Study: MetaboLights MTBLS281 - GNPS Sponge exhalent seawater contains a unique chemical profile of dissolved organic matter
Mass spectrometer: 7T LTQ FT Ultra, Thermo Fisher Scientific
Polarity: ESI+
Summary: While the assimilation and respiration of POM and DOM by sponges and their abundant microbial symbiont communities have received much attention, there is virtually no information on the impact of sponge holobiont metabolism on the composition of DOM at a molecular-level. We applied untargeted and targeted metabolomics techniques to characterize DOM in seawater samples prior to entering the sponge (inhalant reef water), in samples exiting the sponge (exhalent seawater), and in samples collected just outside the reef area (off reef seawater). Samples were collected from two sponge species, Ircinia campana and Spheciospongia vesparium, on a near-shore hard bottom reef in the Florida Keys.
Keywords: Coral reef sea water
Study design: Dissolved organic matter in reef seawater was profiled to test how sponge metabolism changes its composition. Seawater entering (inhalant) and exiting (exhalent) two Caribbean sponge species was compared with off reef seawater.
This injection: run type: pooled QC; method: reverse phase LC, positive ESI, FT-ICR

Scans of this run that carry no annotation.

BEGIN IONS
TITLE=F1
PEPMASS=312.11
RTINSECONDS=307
248.0589 4
250.1269 7
252.1159 10
266.1862 10
267.0502 4
268.2477 11
276.1165 6
284.0869 4
294.1156 100
295.0320 19
END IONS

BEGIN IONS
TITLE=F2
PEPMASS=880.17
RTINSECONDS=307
426.1290 12
468.1054 12
517.6661 13
620.5441 14
646.2595 22
651.4807 13
853.4359 13
861.0944 18
862.0117 52
880.1746 100
END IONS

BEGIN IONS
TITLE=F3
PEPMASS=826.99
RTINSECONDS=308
362.7856 12
468.1074 10
675.1492 17
680.6417 10
764.2631 10
773.0853 11
783.1704 12
804.6337 12
808.1501 21
809.0094 100
END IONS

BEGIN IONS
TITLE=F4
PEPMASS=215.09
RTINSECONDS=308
155.0193 11
167.9115 29
169.0257 29
171.0320 18
172.8835 14
187.0086 28
196.1089 14
196.9784 100
198.1115 36
200.0772 53
END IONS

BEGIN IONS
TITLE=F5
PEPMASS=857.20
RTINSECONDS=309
485.4687 30
569.3521 39
722.3504 35
812.2947 33
813.2007 52
824.5234 30
826.2733 31
838.6816 100
839.2132 93
840.0316 52
END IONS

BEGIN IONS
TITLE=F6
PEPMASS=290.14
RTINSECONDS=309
228.0816 10
230.0896 13
242.1946 12
244.1665 20
245.2036 11
246.1352 15
247.1722 8
262.1823 9
272.0574 100
273.1205 47
END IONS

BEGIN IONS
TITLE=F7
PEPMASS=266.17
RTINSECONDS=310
204.0798 5
206.0452 10
207.0744 4
220.0845 15
222.2347 18
230.0961 7
238.1619 10
248.1225 100
248.9399 10
266.1735 29
END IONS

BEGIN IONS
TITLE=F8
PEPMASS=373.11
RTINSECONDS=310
308.9567 5
327.0658 10
328.2527 7
329.0961 12
336.0713 8
336.9973 16
337.9554 7
354.1757 53
355.0196 100
356.1025 27
END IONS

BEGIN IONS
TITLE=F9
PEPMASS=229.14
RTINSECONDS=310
115.9746 19
128.9529 15
146.9172 15
182.9666 24
184.0356 10
193.0632 8
200.9933 9
211.0306 100
212.0527 8
229.1391 52
END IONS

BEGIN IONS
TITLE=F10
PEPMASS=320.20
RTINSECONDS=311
206.0301 6
230.1342 6
258.0990 6
260.0804 6
274.0763 10
276.0556 11
278.0726 6
284.0545 8
302.0425 100
303.0605 26
END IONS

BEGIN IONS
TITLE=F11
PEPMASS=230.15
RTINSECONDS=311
96.0215 7
113.9345 22
125.9802 12
170.0908 15
184.0723 12
188.0662 9
194.1503 12
202.0060 12
212.0894 100
213.1422 14
END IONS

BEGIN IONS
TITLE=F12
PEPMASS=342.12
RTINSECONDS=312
280.1827 7
296.0863 9
297.1065 7
298.1303 8
306.0548 17
307.1704 4
314.1770 5
323.0764 5
324.1163 100
325.0161 24
END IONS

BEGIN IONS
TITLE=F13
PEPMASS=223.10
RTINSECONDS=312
101.9670 27
103.0637 6
129.9867 6
148.0318 100
149.0289 24
162.9891 5
177.0959 5
179.9854 6
204.0341 20
204.9869 26
END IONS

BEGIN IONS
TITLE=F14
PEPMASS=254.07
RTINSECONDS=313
83.9374 10
101.9612 100
129.9743 5
148.0807 6
162.0851 9
179.9174 52
211.9618 5
235.0725 22
236.0287 53
237.0913 7
END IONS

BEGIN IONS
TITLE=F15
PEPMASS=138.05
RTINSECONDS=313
68.9313 6
82.0550 20
95.9170 100
97.0450 39
100.0911 6
110.0533 49
110.8952 54
119.9884 73
120.9819 32
123.0745 6
END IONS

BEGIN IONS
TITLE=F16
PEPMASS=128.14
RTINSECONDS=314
71.8970 10
82.9552 23
83.9887 4
84.9295 5
85.9368 8
100.0425 9
101.0092 11
109.9005 15
110.9685 100
END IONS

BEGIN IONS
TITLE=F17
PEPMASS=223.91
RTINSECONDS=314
101.9378 36
102.9350 16
147.9968 68
149.0503 79
149.9839 100
163.0575 13
177.9738 17
179.0605 12
205.0833 56
206.0066 83
END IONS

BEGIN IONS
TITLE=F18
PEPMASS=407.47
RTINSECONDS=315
345.0072 7
348.1275 6
361.0783 7
362.1269 10
363.1162 9
364.2653 12
371.1100 14
372.0751 10
389.1177 100
390.1507 60
END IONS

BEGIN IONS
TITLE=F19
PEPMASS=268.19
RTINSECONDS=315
180.0377 8
193.9658 10
206.0811 6
208.1748 14
212.0158 9
222.1324 13
224.0669 10
232.1654 12
250.0675 100
251.1335 16
END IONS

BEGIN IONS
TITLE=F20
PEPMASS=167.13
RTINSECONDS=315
84.9553 3
110.9653 100
121.0780 6
122.9904 7
124.9291 35
125.8795 21
138.9141 12
140.0067 29
148.9682 39
149.9767 29
END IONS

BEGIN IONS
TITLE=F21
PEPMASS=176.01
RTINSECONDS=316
75.8999 7
88.8621 11
130.0922 26
130.8974 11
133.1067 7
133.9243 14
148.1379 26
158.0087 100
158.8644 18
176.0081 27
END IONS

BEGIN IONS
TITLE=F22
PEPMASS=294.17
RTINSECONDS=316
232.1105 7
233.9576 9
248.0523 16
250.0647 12
252.0606 6
258.0444 8
266.1654 8
276.0936 100
277.0767 26
294.1711 25
END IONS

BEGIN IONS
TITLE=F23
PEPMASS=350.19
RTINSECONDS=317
286.1501 9
288.0368 10
290.1682 7
304.1050 13
305.1909 7
306.1813 16
314.1192 12
315.0329 10
332.0271 100
333.0444 37
END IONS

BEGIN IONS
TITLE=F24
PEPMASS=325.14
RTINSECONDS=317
263.0703 5
265.1440 5
268.1586 46
269.0609 47
279.1022 16
280.0677 5
281.1019 9
289.1708 8
307.0940 100
308.0275 19
END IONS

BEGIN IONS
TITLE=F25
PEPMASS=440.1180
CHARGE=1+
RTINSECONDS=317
377.2184 7
378.0716 10
394.0221 18
395.1713 7
396.1407 12
404.0463 17
404.9082 12
421.1997 47
422.0905 100
423.0480 37
END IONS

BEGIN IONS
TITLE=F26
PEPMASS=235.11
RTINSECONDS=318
174.9334 4
175.9999 3
179.0972 15
188.9827 8
191.0294 10
193.0520 6
207.1515 6
217.0463 100
218.2012 7
225.9668 3
END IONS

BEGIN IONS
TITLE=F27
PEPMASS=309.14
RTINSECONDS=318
248.0419 7
249.1425 8
263.0079 15
264.0825 11
265.1224 12
273.0745 11
281.0686 7
290.1500 28
291.0846 100
291.9954 25
END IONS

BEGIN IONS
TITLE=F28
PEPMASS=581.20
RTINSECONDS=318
535.0849 8
536.3250 12
537.1832 15
544.1321 6
545.1046 12
545.9681 10
562.1253 24
563.0762 100
564.0753 25
571.6054 7
END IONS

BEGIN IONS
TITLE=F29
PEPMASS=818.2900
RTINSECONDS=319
503.8696 16
610.0147 19
725.1672 18
774.4376 27
781.9113 27
782.4453 26
796.3437 23
799.9426 100
800.5463 53
801.3846 24
END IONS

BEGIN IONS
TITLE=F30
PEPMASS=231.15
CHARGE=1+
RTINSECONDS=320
113.9631 21
114.9257 17
126.0295 10
126.9886 11
171.1804 13
187.0983 32
195.0764 17
203.1056 14
213.0618 100
214.1584 11
END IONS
